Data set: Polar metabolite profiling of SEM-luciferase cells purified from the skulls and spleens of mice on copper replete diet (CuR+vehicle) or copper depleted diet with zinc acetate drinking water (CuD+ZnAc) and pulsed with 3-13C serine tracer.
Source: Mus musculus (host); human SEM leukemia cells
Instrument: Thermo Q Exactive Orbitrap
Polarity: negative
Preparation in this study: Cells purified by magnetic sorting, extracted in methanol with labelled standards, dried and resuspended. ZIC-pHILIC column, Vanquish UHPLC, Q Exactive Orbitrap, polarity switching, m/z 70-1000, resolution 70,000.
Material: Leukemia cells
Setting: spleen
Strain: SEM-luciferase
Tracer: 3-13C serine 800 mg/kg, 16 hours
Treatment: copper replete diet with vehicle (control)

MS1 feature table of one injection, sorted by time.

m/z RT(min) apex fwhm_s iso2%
273.026 11.15 2.3e5 10 -
335.044 11.15 2.3e5 20 -
423.060 11.15 2.2e5 21 -
237.125 11.15 2.1e5 27 -
215.978 11.15 1.7e5 7 -
279.037 11.17 9.7e5 13 -
305.053 11.17 8.1e5 16 -
257.031 11.17 2.5e5 31 -
483.045 11.17 2.5e5 14 -
381.020 11.17 2.5e5 15 -
314.007 11.17 2.3e5 9 -
385.064 11.17 2.3e5 16 -
247.058 11.17 2.2e5 7 -
180.031 11.17 2.1e5 51 -
293.052 11.17 2.1e5 21 -
200.003 11.17 1.9e5 6 -
215.068 11.17 1.8e5 13 -
269.132 11.17 1.6e5 12 -
197.997 11.19 1.7e6 43 -
410.104 11.19 2.3e5 21 -
271.058 11.19 2.2e5 10 -
426.042 11.19 2.1e5 20 -
440.074 11.19 1.9e5 8 -
441.071 11.21 6.9e5 15 -
643.120 11.21 4.1e5 12 -
108.046 11.21 1.7e5 16 -
313.005 11.23 3.1e6 23 -
393.050 11.23 9.8e5 14 -
312.009 11.23 9.0e5 15 -
289.069 11.23 4.8e5 14 -
392.054 11.23 3.7e5 13 -
338.068 11.23 3.1e5 10 -
321.056 11.23 2.4e5 24 -
287.924 11.23 2.2e5 38 -
237.078 11.23 1.8e5 14 -
127.004 11.25 3.0e6 52 -
465.984 11.25 1.5e6 16 -
409.100 11.25 1.1e6 29 -
386.017 11.25 3.4e5 16 -
395.025 11.25 3.3e5 28 -
337.043 11.25 2.6e5 69 -
211.035 11.25 2.5e5 10 -
270.993 11.25 2.3e5 18 -
179.036 11.25 2.1e5 17 -
428.059 11.25 1.7e5 12 -
505.084 11.25 1.6e5 13 -
96.960 11.27 2.4e6 22 -
381.049 11.27 6.5e5 31 -
390.983 11.27 5.0e5 14 -
100.988 11.27 4.7e5 19 -
153.947 11.27 2.9e5 7 -
485.061 11.27 2.8e5 10 -
335.018 11.27 2.7e5 67 -
140.981 11.27 2.7e5 17 -
107.000 11.27 2.2e5 10 -
243.975 11.27 1.9e5 10 -
304.997 11.29 9.5e5 13 -
372.543 11.29 6.3e5 14 -
304.001 11.29 3.5e5 12 -
265.021 11.31 3.6e6 15 -
427.055 11.31 1.6e6 12 -
289.002 11.31 1.3e6 17 -
236.024 11.31 1.0e6 13 -
205.036 11.31 9.3e5 17 -
263.022 11.31 4.6e5 13 -
929.304 11.31 3.5e5 15 -
426.059 11.31 3.5e5 17 -
233.012 11.31 3.2e5 14 -
261.007 11.31 2.8e5 15 -
464.148 11.31 2.8e5 14 -
193.062 11.31 2.6e5 28 -
364.022 11.31 1.8e5 9 -
273.007 11.33 2.3e6 15 -
210.034 11.33 9.4e5 14 -
272.010 11.33 7.0e5 13 -
281.016 11.33 6.6e5 22 -
88.984 11.33 5.4e5 5 -
321.009 11.33 3.3e5 13 -
291.018 11.33 3.3e5 14 -
535.086 11.33 2.8e5 7 -
283.068 11.33 2.5e5 10 -
208.948 11.33 2.4e5 16 -
246.043 11.33 2.3e5 13 -
235.027 11.33 2.2e5 20 -
243.045 11.33 2.0e5 69 -
82.996 11.33 1.6e5 19 -
154.010 11.33 1.6e5 8 -
306.016 11.34 1.9e6 13 -
88.990 11.34 1.7e6 9 -
110.970 11.34 1.4e6 14 -
186.965 11.34 1.0e6 13 -
88.992 11.34 9.8e5 6 -
298.918 11.34 7.6e5 10 -
132.995 11.34 6.4e5 13 -
365.018 11.34 5.4e5 12 -
254.982 11.34 5.2e5 17 -
204.980 11.34 4.8e5 12 -
288.005 11.34 3.6e5 16 -
766.072 11.34 2.9e5 14 -
263.005 11.34 2.8e5 19 -
